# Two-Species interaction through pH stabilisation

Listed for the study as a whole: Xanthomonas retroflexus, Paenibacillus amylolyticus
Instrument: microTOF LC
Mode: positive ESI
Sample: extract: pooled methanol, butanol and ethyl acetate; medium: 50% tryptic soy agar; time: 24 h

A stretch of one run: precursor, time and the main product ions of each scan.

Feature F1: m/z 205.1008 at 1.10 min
91.053 <80>
115.056 <391>
116.060 <84>
117.059 <301>
118.066 <999>
119.067 <52>
130.065 <238>
131.071 <42>
132.080 <178>
142.066 <289>
143.073 <530>
144.081 <318>
145.080 <41>
146.061 <469>
147.065 <48>
159.092 <93>
170.061 <188>
188.071 <89>

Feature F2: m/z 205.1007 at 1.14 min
91.055 <104>
115.056 <440>
116.058 <71>
117.061 <259>
118.067 <999>
119.070 <56>
130.066 <237>
132.082 <248>
142.067 <303>
143.074 <578>
144.081 <307>
146.062 <476>
147.065 <65>
155.062 <48>
159.093 <90>
170.062 <202>
188.075 <65>

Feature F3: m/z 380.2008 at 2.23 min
112.086 <68>
120.081 <65>
127.090 <67>
130.053 <95>
147.076 <52>
183.131 <63>
200.154 <52>
213.090 <96>
227.116 <170>
255.111 <229>
272.137 <999>
273.138 <117>
315.180 <472>
316.191 <62>
375.183 <258>

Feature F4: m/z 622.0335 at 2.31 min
155.081 <20>
227.934 <16>
269.939 <16>
289.951 <19>
329.959 <16>
331.958 <51>
351.964 <23>
393.972 <54>
413.978 <36>
415.974 <39>
455.989 <46>
457.983 <16>
475.996 <46>
477.990 <60>
540.007 <161>
541.005 <16>
558.021 <41>
622.031 <999>

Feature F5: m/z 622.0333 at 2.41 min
171.078 <24>
244.132 <30>
269.938 <19>
311.955 <25>
329.961 <18>
331.955 <33>
341.188 <19>
351.962 <25>
393.972 <42>
413.974 <31>
415.973 <37>
455.991 <35>
475.993 <59>
477.991 <57>
540.005 <155>
541.007 <18>
558.017 <58>
622.031 <999>

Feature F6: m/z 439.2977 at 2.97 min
126.057 <57>
183.150 <230>
211.145 <275>
229.157 <999>
230.160 <103>
326.209 <692>
327.213 <123>

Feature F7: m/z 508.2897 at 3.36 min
120.081 <224>
127.088 <131>
136.077 <469>
155.083 <423>
183.150 <268>
217.137 <537>
218.139 <120>
226.156 <156>
233.131 <236>
240.172 <118>
244.169 <853>
245.137 <257>
252.137 <280>
261.127 <166>
337.226 <999>
338.229 <168>
365.220 <394>
366.222 <135>

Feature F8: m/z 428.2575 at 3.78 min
169.135 <316>
171.117 <340>
181.102 <88>
197.130 <544>
199.110 <471>
200.114 <77>
201.123 <70>
263.140 <434>
264.146 <97>
280.167 <255>
296.199 <478>
298.177 <999>
299.187 <111>
369.248 <182>
370.258 <70>
379.234 <68>
397.244 <455>
398.247 <128>

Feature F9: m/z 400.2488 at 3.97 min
112.087 <328>
127.084 <144>
155.085 <159>
157.112 <143>
169.110 <419>
183.150 <201>
186.138 <135>
197.105 <385>
214.132 <999>
217.137 <224>
310.194 <125>
311.185 <376>

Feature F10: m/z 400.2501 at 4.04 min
112.087 <310>
157.108 <308>
169.109 <449>
183.150 <168>
186.135 <324>
197.105 <539>
214.130 <999>
217.134 <400>
274.154 <192>
294.163 <165>
311.183 <365>

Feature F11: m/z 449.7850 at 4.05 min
112.088 <185>
120.081 <82>
127.088 <116>
142.097 <107>
155.084 <102>
169.110 <330>
183.150 <76>
186.135 <76>
197.104 <268>
214.132 <341>
217.136 <161>
294.158 <96>
311.185 <184>
413.231 <321>
414.236 <106>
430.257 <999>
431.259 <251>
441.225 <139>

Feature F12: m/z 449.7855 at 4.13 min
112.088 <154>
142.098 <140>
155.083 <72>
156.096 <62>
157.110 <91>
169.110 <206>
183.150 <128>
186.136 <48>
197.105 <245>
214.132 <320>
217.138 <94>
231.172 <104>
311.183 <127>
413.230 <397>
414.235 <67>
430.257 <999>
431.263 <280>
441.224 <145>

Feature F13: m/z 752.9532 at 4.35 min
211.148 <48>
263.141 <510>
264.143 <76>
360.192 <999>
361.197 <198>

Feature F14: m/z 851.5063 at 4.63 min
169.135 <746>
183.151 <254>
197.129 <191>
211.147 <374>
231.173 <482>
232.176 <84>
310.212 <77>
324.230 <143>
338.137 <672>
339.140 <122>
409.209 <615>
410.217 <101>
437.204 <999>
438.207 <235>
441.309 <284>
510.808 <77>
550.288 <180>
607.306 <87>

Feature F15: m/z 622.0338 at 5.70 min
125.993 <21>
247.936 <14>
289.945 <26>
290.927 <15>
331.955 <36>
333.950 <15>
351.962 <26>
373.962 <18>
393.973 <43>
413.974 <19>
415.974 <24>
455.985 <42>
475.995 <31>
477.987 <57>
540.007 <131>
541.006 <14>
558.015 <63>
622.030 <999>

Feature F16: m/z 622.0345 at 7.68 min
247.934 <14>
267.946 <18>
289.947 <14>
290.929 <19>
331.957 <13>
349.968 <17>
351.962 <21>
373.969 <24>
393.973 <46>
413.981 <23>
415.984 <13>
455.990 <26>
475.996 <34>
477.992 <51>
540.005 <143>
541.007 <21>
558.019 <50>
622.031 <999>

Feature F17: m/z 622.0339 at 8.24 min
269.951 <14>
274.931 <14>
289.948 <23>
331.958 <27>
351.964 <26>
352.947 <18>
373.969 <16>
393.968 <36>
413.978 <26>
415.974 <32>
455.990 <37>
475.992 <45>
477.988 <65>
540.006 <155>
558.017 <60>
622.029 <999>

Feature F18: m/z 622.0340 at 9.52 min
269.938 <21>
287.951 <19>
289.951 <34>
290.928 <27>
291.937 <19>
331.958 <24>
351.962 <25>
393.967 <43>
413.976 <32>
415.982 <21>
455.985 <32>
457.981 <23>
475.993 <41>
477.986 <66>
540.005 <163>
541.010 <23>
558.020 <50>
622.031 <999>

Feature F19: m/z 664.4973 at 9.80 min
268.266 <129>
299.259 <92>
521.456 <54>
523.472 <999>
524.475 <364>
525.477 <55>

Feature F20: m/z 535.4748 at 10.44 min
249.070 <98>
305.132 <333>
306.135 <103>
361.194 <999>
362.197 <297>
363.198 <47>
417.255 <412>
418.256 <136>
473.317 <68>
495.300 <538>
496.302 <179>

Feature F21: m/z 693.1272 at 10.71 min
95.083 <49>
239.238 <40>
251.242 <51>
280.263 <50>
299.258 <117>
523.470 <185>
548.474 <62>
549.486 <999>
550.491 <390>
551.496 <116>

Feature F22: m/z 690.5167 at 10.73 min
121.103 <64>
135.120 <60>
223.064 <68>
237.223 <163>
280.263 <97>
285.008 <78>
311.261 <77>
355.067 <67>
357.066 <164>
359.032 <65>
361.029 <55>
523.461 <54>
524.477 <54>
547.469 <320>
548.474 <194>
549.486 <999>
550.489 <331>
551.492 <130>

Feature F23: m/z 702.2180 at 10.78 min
223.064 <401>
225.045 <173>
266.999 <207>
281.054 <253>
285.013 <296>
299.063 <558>
341.020 <196>
355.070 <999>
356.069 <437>
357.069 <187>
359.028 <418>
360.031 <124>
361.026 <119>
371.101 <141>
429.090 <134>
561.488 <270>
562.490 <118>
563.501 <275>

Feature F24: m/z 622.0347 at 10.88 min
269.943 <19>
289.948 <26>
331.960 <26>
393.971 <56>
413.979 <37>
415.971 <28>
455.984 <46>
457.987 <40>
475.992 <56>
477.989 <61>
540.008 <156>
558.021 <55>
622.030 <999>

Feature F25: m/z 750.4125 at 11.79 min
165.112 <60>
166.101 <73>
693.348 <67>
709.381 <999>
710.383 <410>
711.381 <490>
712.381 <132>

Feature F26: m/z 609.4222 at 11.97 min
369.208 <41>
441.229 <28>
609.414 <999>

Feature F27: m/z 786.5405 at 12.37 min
123.092 <117>
124.088 <999>
125.088 <78>
439.202 <90>
495.264 <278>
496.269 <93>
551.325 <355>
552.329 <91>
607.390 <220>
608.393 <97>
663.456 <68>
